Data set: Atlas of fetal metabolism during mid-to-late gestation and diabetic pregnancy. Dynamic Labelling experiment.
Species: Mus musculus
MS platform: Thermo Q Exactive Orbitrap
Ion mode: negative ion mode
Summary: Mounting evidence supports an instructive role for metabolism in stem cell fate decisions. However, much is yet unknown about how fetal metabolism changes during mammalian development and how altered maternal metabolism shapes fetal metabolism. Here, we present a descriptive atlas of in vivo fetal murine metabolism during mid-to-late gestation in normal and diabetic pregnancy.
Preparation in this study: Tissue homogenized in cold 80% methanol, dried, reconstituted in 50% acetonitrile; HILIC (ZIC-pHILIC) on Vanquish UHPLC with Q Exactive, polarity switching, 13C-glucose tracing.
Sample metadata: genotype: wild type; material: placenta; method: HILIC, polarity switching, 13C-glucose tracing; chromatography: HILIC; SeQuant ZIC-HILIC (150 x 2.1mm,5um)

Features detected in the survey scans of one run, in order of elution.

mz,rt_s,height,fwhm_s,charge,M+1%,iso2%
437.8254,939,1.2e4,23,-,-,-
134.0709,939,8.7e3,40,-,-,-
123.9006,943,8.7e3,70,-,-,-
154.0495,946,8.3e3,50,-,-,-
215.0553,946,7.1e3,50,-,-,-
76.9810,950,8.1e3,27,-,-,-
93.0080,950,7.6e3,40,-,-,-
109.0280,950,7.4e3,17,-,-,-
159.1012,953,8.1e3,33,-,-,-
172.1410,953,7.6e3,17,-,-,-
386.8464,953,7.0e3,20,-,-,-
436.8401,956,9.0e3,33,-,-,-
397.8368,956,8.9e3,43,-,-,-
140.0103,956,7.0e3,37,-,-,-
139.0750,960,7.3e3,27,-,-,-
436.8253,963,3.2e4,509,-,-,-
343.8694,963,1.3e4,164,-,-,-
180.9248,963,8.2e3,37,-,-,-
306.9207,966,1.2e4,335,-,-,-
478.8069,966,1.0e4,187,-,-,-
286.8896,966,8.8e3,34,-,-,-
122.0315,966,8.7e3,84,-,-,-
525.9718,966,8.1e3,33,-,-,-
378.8565,966,8.0e3,34,-,-,-
116.0784,966,7.9e3,67,-,-,-
116.9228,970,1.1e4,302,-,-,-
246.8970,970,9.4e3,43,-,-,-
149.0343,970,7.6e3,20,-,-,-
89.0414,973,1.4e4,829,-,-,-
246.0563,973,1.1e4,60,-,-,-
398.8388,976,1.3e4,120,-,-,-
94.9821,976,1.2e4,80,-,-,-
136.8902,976,1.2e4,64,-,-,-
145.9821,976,8.5e3,44,-,-,-
208.9335,980,1.1e4,57,-,-,-
240.8889,980,8.6e3,20,-,-,-
134.8932,983,3.7e4,67,-,-,-
183.0660,983,8.2e3,67,-,-,-
248.0791,983,8.0e3,37,-,-,-
448.8358,990,1.2e4,203,-,-,-
514.8151,990,8.0e3,44,-,-,-
212.0925,993,7.7e3,60,-,-,-
144.0652,993,6.8e3,17,-,-,-
166.0604,996,3.3e4,53,-,-,-
356.8653,996,1.4e4,423,-,-,-
109.0281,1000,8.7e3,66,-,-,-
358.8469,1003,1.2e4,265,-,-,-
186.9321,1003,8.9e3,183,-,-,-
184.0610,1003,8.6e3,36,-,-,-
461.1586,1003,7.9e3,30,-,-,-
128.0703,1003,7.2e3,53,-,-,-
376.8591,1010,8.9e4,519,-,-,-
296.9072,1010,8.0e3,30,-,-,-
142.0396,1013,8.7e3,30,-,-,-
295.9101,1013,8.4e3,30,-,-,-
154.0496,1013,7.6e3,27,-,-,-
94.9823,1016,1.3e4,119,-,-,-
385.8596,1016,1.1e4,289,-,-,-
116.9313,1016,9.7e3,212,-,-,-
156.9198,1016,9.7e3,76,-,-,-
292.8741,1016,8.4e3,53,-,-,-
87.0550,1016,7.2e3,27,-,-,-
226.1076,1020,9.0e3,46,-,-,-
338.8632,1020,8.8e3,37,-,-,-
122.0345,1023,5.3e4,120,-,-,-
239.8703,1023,1.2e4,266,-,-,-
153.0907,1023,8.3e3,132,-,-,-
242.1031,1023,7.5e3,40,-,-,-
191.0926,1026,8.2e3,23,-,-,-
94.9948,1026,7.6e3,60,-,-,-
461.1584,1026,7.0e3,36,-,-,-
452.7996,1026,6.8e3,30,-,-,-
262.1441,1030,9.1e3,50,-,-,-
212.0923,1030,8.3e3,16,-,-,-
166.0604,1033,3.7e4,40,-,-,-
184.9367,1039,2.0e4,509,-,-,-
377.8586,1039,1.4e4,512,-,-,-
454.8366,1039,9.1e3,76,-,-,-
253.0854,1039,8.4e3,96,-,-,-
116.0784,1039,7.9e3,20,-,-,-
215.0553,1043,8.3e3,56,-,-,-
139.0751,1043,7.9e3,46,-,-,-
393.8612,1043,7.6e3,50,-,-,-
414.8437,1046,4.2e4,505,-,-,-
392.8332,1046,2.0e4,495,-,-,-
156.9070,1046,1.6e4,79,-,-,-
334.8844,1046,1.6e4,436,-,-,-
386.8461,1046,9.9e3,29,-,-,-
314.8973,1046,9.1e3,36,-,-,-
652.7586,1049,1.1e4,103,-,-,-
520.8070,1052,1.3e4,384,-,-,-
119.0601,1052,8.2e3,26,-,-,-
234.9252,1052,7.2e3,23,-,-,-
342.8714,1056,2.5e4,525,-,-,-
312.9027,1056,1.6e4,410,-,-,-
198.9655,1056,9.3e3,70,-,-,-
415.8433,1056,8.9e3,49,-,-,-
155.0811,1056,8.2e3,30,-,-,-
156.9552,1059,9.2e3,43,-,-,-
166.0604,1062,3.7e4,36,-,-,-
